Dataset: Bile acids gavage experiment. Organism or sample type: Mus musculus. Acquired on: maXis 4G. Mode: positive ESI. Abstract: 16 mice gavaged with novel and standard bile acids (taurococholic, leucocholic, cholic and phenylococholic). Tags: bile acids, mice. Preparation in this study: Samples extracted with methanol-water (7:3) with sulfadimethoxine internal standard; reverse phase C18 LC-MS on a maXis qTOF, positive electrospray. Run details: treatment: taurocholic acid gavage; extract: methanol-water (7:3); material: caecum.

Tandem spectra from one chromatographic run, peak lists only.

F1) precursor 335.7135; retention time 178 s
++++ (over 50%): 157.134, 175.119, 255.143, 86.102 | +++ (20 to 50%): 158.094, 136.079, 188.071, 147.114, 110.076, 129.104, 120.084, 130.091, 329.190, 272.173, 201.129, 185.128, 142.126, 230.151 | ++ (5 to 20%): 159.096, 181.098, 187.149, 84.086

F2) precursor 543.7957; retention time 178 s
++++ (over 50%): 200.140, 183.116, 518.271, 228.133 | +++ (20 to 50%): 340.151, 300.157, 182.130, 210.122, 229.118, 201.124, 227.174, 414.190, 315.128, 185.129, 357.176, 199.179, 519.267, 339.159, 534.795, 417.217, 171.113, 187.074

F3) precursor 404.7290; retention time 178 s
++++ (over 50%): 173.131, 186.089, 129.107, 147.115 | +++ (20 to 50%): 136.080, 130.088, 110.075, 175.121, 201.127, 159.092, 187.107, 86.101, 120.084, 130.069, 228.133, 155.085, 310.181 | ++ (5 to 20%): 303.176, 193.098, 187.143, 159.113, 84.088

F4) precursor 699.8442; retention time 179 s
++++ (over 50%): 229.155 | +++ (20 to 50%): 699.848 | ++ (5 to 20%): 230.159, 129.104, 698.325, 613.320, 213.125 | + (up to 5%): 357.249

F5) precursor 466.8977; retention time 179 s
++++ (over 50%): 229.155 | +++ (20 to 50%): 129.105 | ++ (5 to 20%): 161.094, 189.089, 230.156, 201.124, 136.077, 217.080, 110.075, 116.075, 183.150 | + (up to 5%): 253.095, 173.130, 357.250

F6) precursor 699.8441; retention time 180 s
++++ (over 50%): 229.154, 699.847 | ++ (5 to 20%): 129.105, 230.159, 357.251, 697.340, 698.311, 548.277 | + (up to 5%): 359.225, 189.083, 215.141, 410.236, 244.134, 318.126, 670.326

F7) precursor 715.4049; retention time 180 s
++++ (over 50%): 715.410 | ++ (5 to 20%): 175.123, 357.175, 600.384, 470.261, 201.124, 129.105, 358.176, 230.115, 229.119, 101.074 | + (up to 5%): 601.379, 315.127, 713.362, 249.162, 229.152, 246.146, 270.145, 343.154, 242.147, 227.102, 348.127

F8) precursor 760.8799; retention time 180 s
++++ (over 50%): 413.167, 431.173 | +++ (20 to 50%): 342.126, 360.138, 414.170, 432.179 | ++ (5 to 20%): 759.345, 670.304, 240.132, 758.398, 343.132, 758.466, 612.343, 545.805, 758.856, 599.267, 546.292, 757.343, 259.092, 671.302, 332.146, 241.083

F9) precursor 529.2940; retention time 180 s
++++ (over 50%): 169.098, 244.164, 141.105, 169.136, 173.130, 230.078, 129.105, 529.297, 246.180, 229.156, 201.123 | +++ (20 to 50%): 147.115, 493.781, 311.166, 187.109, 231.098, 268.166, 214.120, 197.129, 230.155, 130.089, 136.078

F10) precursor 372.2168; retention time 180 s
++++ (over 50%): 129.106 | +++ (20 to 50%): 173.131, 229.158, 86.102, 143.120, 175.119, 136.079, 120.086, 84.087, 110.074, 201.123, 346.209 | ++ (5 to 20%): 215.140, 147.112, 211.144, 244.165, 174.066, 183.150, 169.098, 159.080, 102.056, 116.073

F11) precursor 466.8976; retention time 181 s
++++ (over 50%): 229.154 | +++ (20 to 50%): 129.105, 161.095 | ++ (5 to 20%): 110.074, 136.079, 212.105, 189.087, 183.150, 173.130, 116.075, 425.209, 86.100, 175.121, 201.122, 230.155, 147.113, 187.106, 173.093, 217.085, 182.083, 84.086, 155.085

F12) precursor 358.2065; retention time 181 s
++++ (over 50%): 201.123, 175.120 | +++ (20 to 50%): 158.096, 182.120, 246.154, 120.084, 183.115, 86.100, 247.113 | ++ (5 to 20%): 141.102, 197.130, 110.076, 147.115, 229.126, 136.078, 215.143, 156.101, 214.152, 129.103, 224.144, 185.131, 183.147

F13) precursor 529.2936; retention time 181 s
++++ (over 50%): 230.077, 129.105, 187.108, 169.099, 229.156 | +++ (20 to 50%): 86.102, 244.164, 201.125, 173.130, 169.134, 197.128, 136.079, 84.086, 302.132, 246.182, 230.151, 110.074, 215.139, 141.106, 211.144, 147.113, 348.131

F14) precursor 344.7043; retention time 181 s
++++ (over 50%): 244.165, 187.145 | +++ (20 to 50%): 147.115, 215.138 | ++ (5 to 20%): 187.108, 129.105, 226.154, 110.074, 86.101, 173.130, 201.125, 247.129, 104.058, 130.089, 175.120, 136.078, 143.123, 199.182, 169.099, 169.133, 245.171, 197.131

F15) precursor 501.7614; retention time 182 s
++++ (over 50%): 187.072, 175.121, 187.108, 203.105, 286.138, 141.068, 110.074, 460.285, 129.106, 230.115, 143.120, 86.102 | +++ (20 to 50%): 215.141, 159.078, 120.085, 213.088, 201.119, 197.127, 136.074, 245.074, 229.152, 147.117

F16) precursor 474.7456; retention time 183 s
++++ (over 50%): 216.099, 188.104, 175.119, 198.090, 215.139 | +++ (20 to 50%): 201.127, 240.097, 212.104, 243.135, 129.067, 185.092, 199.072, 143.085, 244.094, 171.075, 147.115, 129.105, 130.090, 421.252, 183.114, 173.130, 86.102

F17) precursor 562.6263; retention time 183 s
++++ (over 50%): 173.129, 201.125 | +++ (20 to 50%): 215.141, 217.084, 244.133, 185.169, 129.106, 243.138, 143.121, 147.113, 173.094, 86.104, 300.160 | ++ (5 to 20%): 213.159, 185.131, 228.131, 171.115, 187.107, 174.135, 213.085, 120.085, 216.099

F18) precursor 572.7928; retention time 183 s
++++ (over 50%): 244.163, 201.125, 356.222, 173.131 | +++ (20 to 50%): 215.139, 384.229, 271.138, 569.393, 285.153, 147.113, 187.108, 143.121, 213.156, 204.135, 245.117, 229.116, 357.173, 120.083, 228.131, 147.078, 343.194, 570.400

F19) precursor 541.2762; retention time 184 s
++++ (over 50%): 187.145 | +++ (20 to 50%): 215.140 | ++ (5 to 20%): 188.146, 147.114, 275.173, 260.197, 258.145, 136.078, 172.075, 480.168, 201.123 | + (up to 5%): 187.112, 130.090, 101.075, 143.120, 129.105

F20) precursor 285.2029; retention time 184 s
++++ (over 50%): 244.163, 147.114 | +++ (20 to 50%): 130.088, 245.166, 110.075, 84.088, 129.106 | ++ (5 to 20%): 120.083, 185.167, 226.156, 175.120, 183.149, 199.182, 86.102, 103.063, 136.080, 197.094, 221.102, 132.086, 158.092, 181.136, 130.108

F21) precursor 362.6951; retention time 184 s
++++ (over 50%): 120.085 | +++ (20 to 50%): 187.146, 176.108, 263.139, 248.161, 147.115, 130.088 | ++ (5 to 20%): 86.102, 110.075, 129.104, 244.163, 121.087, 84.087, 215.136, 143.120, 201.125, 175.121, 225.156, 183.116, 229.116, 142.126, 345.180

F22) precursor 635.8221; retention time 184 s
++++ (over 50%): 260.195, 147.115, 375.222, 585.362, 186.087 | +++ (20 to 50%): 203.067, 445.235, 635.816, 376.230, 227.172, 243.109, 244.163, 627.308, 340.123, 143.120, 129.106, 632.337, 357.159, 582.237, 558.319, 274.099, 633.277

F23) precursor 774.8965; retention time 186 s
++++ (over 50%): 413.167, 431.178 | +++ (20 to 50%): 342.128, 360.141, 414.166, 670.308 | ++ (5 to 20%): 559.815, 432.177, 772.434, 361.143, 240.137, 640.365, 671.307, 472.276, 560.316, 343.130, 415.168, 599.265 | + (up to 5%): 259.093, 433.183, 711.401, 316.110

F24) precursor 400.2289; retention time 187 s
++++ (over 50%): 143.120, 260.199, 147.114, 227.103, 199.108, 120.086, 110.075 | +++ (20 to 50%): 183.150, 129.106, 171.116, 86.101, 215.138, 84.088, 136.078, 233.151, 175.117, 130.090, 159.095, 244.164, 211.143, 170.062, 229.118

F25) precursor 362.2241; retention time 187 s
++++ (over 50%): 255.145, 272.172, 120.085 | +++ (20 to 50%): 155.084, 175.120, 143.121, 147.115, 110.075, 141.105, 129.106, 86.102, 243.132, 201.123 | ++ (5 to 20%): 158.095, 171.115, 217.082, 226.122, 183.114, 247.112, 263.141, 197.130, 268.166

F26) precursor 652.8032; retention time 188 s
++++ (over 50%): 652.804, 129.105 | +++ (20 to 50%): 244.129, 226.118, 276.154 | ++ (5 to 20%): 147.114, 355.161, 389.236, 544.201, 258.145, 373.168, 130.107, 651.301, 130.089, 86.102, 650.316 | + (up to 5%): 102.063, 214.123, 84.083, 213.122, 227.068, 585.252

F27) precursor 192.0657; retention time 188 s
++++ (over 50%): 128.053, 146.063 | ++ (5 to 20%): 129.050, 104.054, 91.060, 117.060, 132.047, 118.069, 147.065

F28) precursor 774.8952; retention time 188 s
++++ (over 50%): 413.167, 431.175 | +++ (20 to 50%): 360.135, 771.462, 772.457, 772.419, 342.132, 473.279, 414.164 | ++ (5 to 20%): 773.371, 242.143, 377.147, 670.301, 444.192, 241.084, 772.362, 759.336, 284.162, 472.280, 527.281, 539.275, 361.144

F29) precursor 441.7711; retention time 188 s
++++ (over 50%): 228.134, 129.106, 357.181, 339.202, 229.154, 120.084 | +++ (20 to 50%): 185.057, 211.144, 183.149, 200.140, 410.240, 230.079, 183.112, 143.122, 298.137, 230.149, 438.272, 374.239, 175.120, 405.202, 299.168, 169.100

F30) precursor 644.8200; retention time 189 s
++++ (over 50%): 214.118 | +++ (20 to 50%): 529.224, 285.154, 232.141, 400.179, 602.322, 628.292, 430.155 | ++ (5 to 20%): 512.197, 197.092, 316.111, 644.821, 416.260, 383.156, 186.088, 301.113, 186.125, 215.119, 345.222, 530.227, 611.262, 169.100

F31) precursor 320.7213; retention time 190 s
++++ (over 50%): 162.057, 244.166 | +++ (20 to 50%): 143.120, 147.114 | ++ (5 to 20%): 120.085, 129.104, 226.155, 130.088, 245.168, 86.102, 185.168, 199.180, 171.116, 166.089, 213.163, 84.086, 177.102, 227.140 | + (up to 5%): 110.075, 116.051

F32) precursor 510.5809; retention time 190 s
++++ (over 50%): 136.077, 488.280, 251.149, 175.119, 223.155 | +++ (20 to 50%): 417.243, 304.160, 110.076, 489.284, 201.088, 493.249, 252.109, 102.060 | ++ (5 to 20%): 309.129, 379.201, 422.214, 380.169, 361.194, 129.069, 86.102, 173.093, 258.108

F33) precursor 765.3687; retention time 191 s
++++ (over 50%): 765.369 | ++ (5 to 20%): 763.365, 365.189, 762.380, 761.395 | + (up to 5%): 284.198, 175.121, 366.192, 493.251, 244.127, 245.072, 185.131, 377.146, 272.165, 762.906, 577.278, 263.137, 745.375, 762.283, 337.186, 521.257, 622.296

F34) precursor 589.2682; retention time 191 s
++++ (over 50%): 157.136, 185.130 | ++ (5 to 20%): 284.196, 589.272, 86.103, 186.132, 158.139, 213.162, 185.166 | + (up to 5%): 497.207, 147.117

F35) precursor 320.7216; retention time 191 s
++++ (over 50%): 244.163, 143.121 | +++ (20 to 50%): 130.089, 166.087, 147.115, 162.057, 120.082, 129.106, 185.168 | ++ (5 to 20%): 86.102, 171.112, 223.106, 213.159, 110.076, 177.108, 209.130, 226.153, 245.175, 199.181, 130.069, 183.149, 200.182

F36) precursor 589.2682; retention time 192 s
++++ (over 50%): 157.134, 185.129 | +++ (20 to 50%): 86.101 | ++ (5 to 20%): 589.273, 185.166, 186.133, 284.195, 158.138, 201.123, 147.115 | + (up to 5%): 213.158, 239.172, 387.217, 586.313, 136.079

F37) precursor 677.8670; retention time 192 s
++++ (over 50%): 677.869, 185.130, 157.136, 484.251, 370.207, 186.089, 300.130 | +++ (20 to 50%): 260.197, 467.221, 259.177, 299.170, 242.149, 585.809, 439.227, 147.113, 676.331, 359.261 | ++ (5 to 20%): 283.105, 485.251, 450.204, 493.268, 488.297

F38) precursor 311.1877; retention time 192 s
++++ (over 50%): 235.118, 110.076, 157.135 | +++ (20 to 50%): 209.105, 181.107, 207.122, 166.062, 236.121, 162.104 | ++ (5 to 20%): 86.101, 120.087, 136.092, 306.151, 138.072, 227.114, 136.076, 210.109, 95.066, 93.050, 134.063, 179.123, 208.128

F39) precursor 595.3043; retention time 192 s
++++ (over 50%): 143.121, 171.115 | +++ (20 to 50%): 595.303, 229.119, 231.115, 186.087, 534.249, 201.122, 187.108, 373.172, 173.091, 244.131, 86.102, 110.075, 215.138, 249.123, 203.123, 387.146, 201.089, 330.170, 348.186, 129.105

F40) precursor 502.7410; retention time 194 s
++++ (over 50%): 235.107, 183.150 | +++ (20 to 50%): 243.132, 215.138, 175.121, 371.694, 211.145 | ++ (5 to 20%): 120.084, 136.079, 236.112, 372.188, 217.083, 461.209, 86.100, 175.089, 173.094, 197.127, 201.086, 347.164, 201.124, 282.180, 261.146

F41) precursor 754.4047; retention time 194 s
++++ (over 50%): 754.408, 422.201, 439.230, 316.186 | +++ (20 to 50%): 283.140, 430.226, 394.206, 169.099 | ++ (5 to 20%): 185.095, 186.124, 411.234, 440.224, 201.124, 212.105, 598.319, 519.259, 301.150, 325.187, 226.119, 340.157, 197.129, 209.090

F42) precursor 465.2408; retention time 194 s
++++ (over 50%): 244.164 | +++ (20 to 50%): 129.104, 187.107, 136.079 | ++ (5 to 20%): 173.131, 186.089, 86.102, 302.130, 110.076, 187.147, 185.163, 120.085, 201.126, 185.129, 173.061, 173.093, 229.118, 116.076, 147.114, 215.136, 244.128, 284.126

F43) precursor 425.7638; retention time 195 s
++++ (over 50%): 110.075, 223.156 | +++ (20 to 50%): 175.120, 251.150, 242.151, 178.135 | ++ (5 to 20%): 425.763, 215.140, 271.175, 229.156, 361.197, 86.102, 224.157, 313.185, 185.130, 359.237, 138.068, 355.232, 157.135, 206.128, 214.154, 111.078

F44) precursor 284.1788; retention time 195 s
++++ (over 50%): 110.075, 223.156, 178.135, 175.120 | +++ (20 to 50%): 251.150 | ++ (5 to 20%): 157.136, 233.138, 158.094, 86.101, 116.074, 271.179, 224.161, 250.164, 206.128, 130.100, 84.050, 95.066, 179.141, 112.090 | + (up to 5%): 111.079, 252.149, 205.145

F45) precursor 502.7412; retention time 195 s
++++ (over 50%): 235.108, 183.150 | +++ (20 to 50%): 129.105, 175.122, 120.084, 243.133, 211.146, 215.141, 173.130, 300.159, 86.099, 201.125 | ++ (5 to 20%): 229.119, 136.078, 159.086, 236.111, 143.120, 371.701, 187.070, 175.092, 147.116, 260.099

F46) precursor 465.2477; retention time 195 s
++++ (over 50%): 244.165 | +++ (20 to 50%): 187.110, 215.103, 147.115, 129.104, 120.083 | ++ (5 to 20%): 226.154, 127.054, 191.086, 245.168, 136.078, 215.139, 110.074, 143.083, 159.116, 201.122, 173.061, 302.133, 227.107, 226.118, 187.146, 130.089

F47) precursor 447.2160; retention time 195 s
++++ (over 50%): 120.084, 187.108, 201.124 | +++ (20 to 50%): 136.077, 129.105, 191.119, 248.160, 147.114, 86.102, 110.075, 219.112, 215.140 | ++ (5 to 20%): 130.088, 243.136, 142.090, 282.141, 229.116, 253.090, 207.115, 202.127, 306.146, 276.155

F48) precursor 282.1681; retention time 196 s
++++ (over 50%): 110.075, 175.120, 178.134 | +++ (20 to 50%): 251.148, 223.154, 158.096, 116.073 | ++ (5 to 20%): 157.135, 233.139, 84.050, 176.121, 86.102, 252.155, 271.174, 185.129, 130.094, 112.093, 156.116, 185.102, 250.165 | + (up to 5%): 159.095, 179.141

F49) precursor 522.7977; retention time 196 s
++++ (over 50%): 203.102, 185.165 | +++ (20 to 50%): 244.168, 213.161, 120.083, 350.167 | ++ (5 to 20%): 86.100, 171.114, 245.129, 201.124, 215.137, 129.105, 173.132, 147.115, 357.250, 200.139, 186.164, 279.133, 228.134, 213.123, 351.170, 229.117

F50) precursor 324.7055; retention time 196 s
++++ (over 50%): 120.084, 204.135, 86.102 | +++ (20 to 50%): 275.172, 130.089, 129.105, 147.115, 84.086, 186.124, 191.120 | ++ (5 to 20%): 121.086, 199.179, 233.163, 219.112, 185.165, 261.156, 175.118, 110.076, 187.111, 103.056, 205.141, 213.158

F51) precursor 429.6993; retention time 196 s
++++ (over 50%): 150.060, 207.080, 422.212, 110.075, 266.125 | +++ (20 to 50%): 323.144, 394.219, 104.057, 159.079, 155.095, 133.034, 285.155, 229.118, 161.075, 201.124, 249.096, 215.139, 120.083 | ++ (5 to 20%): 113.074, 423.215, 186.090, 257.159

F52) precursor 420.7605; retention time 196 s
++++ (over 50%): 199.181, 284.124 | +++ (20 to 50%): 155.083, 147.115, 86.102, 218.150, 397.208, 227.175, 331.232 | ++ (5 to 20%): 129.107, 300.157, 187.071, 120.083, 102.061, 110.075, 197.131, 369.214, 285.127, 173.130, 307.673, 200.147, 143.121

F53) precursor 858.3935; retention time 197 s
++++ (over 50%): 858.388 | +++ (20 to 50%): 266.125, 422.218 | ++ (5 to 20%): 652.328, 553.252, 249.110, 641.355, 856.458, 539.283, 285.155, 453.245, 625.379, 110.074, 155.098, 323.146, 423.222, 412.217, 540.283, 212.106, 511.270, 345.139, 248.115

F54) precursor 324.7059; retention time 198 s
++++ (over 50%): 120.085, 204.135 | +++ (20 to 50%): 129.105, 86.101, 147.116, 186.125, 275.173 | ++ (5 to 20%): 191.119, 110.076, 199.182, 130.092, 219.115, 187.110, 175.124, 121.088, 276.175, 116.075, 101.111, 127.092, 213.139, 205.140, 226.115

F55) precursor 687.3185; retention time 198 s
++++ (over 50%): 261.143 | +++ (20 to 50%): 687.317, 148.063, 557.245, 521.735, 557.751, 522.231 | ++ (5 to 20%): 414.229, 185.130, 262.149, 332.182, 219.147, 373.207, 136.078, 203.100, 86.102, 558.254, 345.211, 472.270, 243.132, 314.167, 242.113

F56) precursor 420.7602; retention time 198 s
++++ (over 50%): 284.124, 199.180, 147.116 | +++ (20 to 50%): 86.101, 136.078, 155.083, 129.105, 331.233, 397.206, 218.148, 300.154, 237.127, 156.079 | ++ (5 to 20%): 159.077, 120.083, 285.125, 110.076, 227.177, 130.089, 197.129, 201.125, 187.106

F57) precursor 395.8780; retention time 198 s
++++ (over 50%): 120.084, 164.073, 129.105, 147.114 | +++ (20 to 50%): 110.075, 285.154, 201.125, 143.122, 175.121, 303.142, 229.117, 157.100, 186.128, 84.086, 177.105, 104.057 | ++ (5 to 20%): 165.075, 215.145, 171.114, 166.086, 148.118, 156.081

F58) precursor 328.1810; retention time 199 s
++++ (over 50%): 164.072 | +++ (20 to 50%): 173.129 | ++ (5 to 20%): 110.076, 175.119, 165.076, 128.113, 217.085, 295.153, 155.094 | + (up to 5%): 312.175, 112.089, 245.077, 86.100, 201.130, 130.089

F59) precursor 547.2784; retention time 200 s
++++ (over 50%): 199.181, 227.175 | +++ (20 to 50%): 244.166, 129.105, 200.184, 203.104, 231.098 | ++ (5 to 20%): 325.187, 215.140, 201.087, 86.100, 358.207, 201.126, 173.093, 120.084, 302.134, 185.167, 187.147, 147.114, 263.174, 228.180, 229.118

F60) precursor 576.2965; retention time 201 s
++++ (over 50%): 136.079, 265.117, 201.124, 173.130, 244.165 | +++ (20 to 50%): 215.139, 247.108, 491.267, 243.133, 86.102, 293.116, 319.144, 403.157, 258.110, 147.116, 217.079, 360.223, 110.078, 185.166, 187.110 | ++ (5 to 20%): 532.201, 266.124
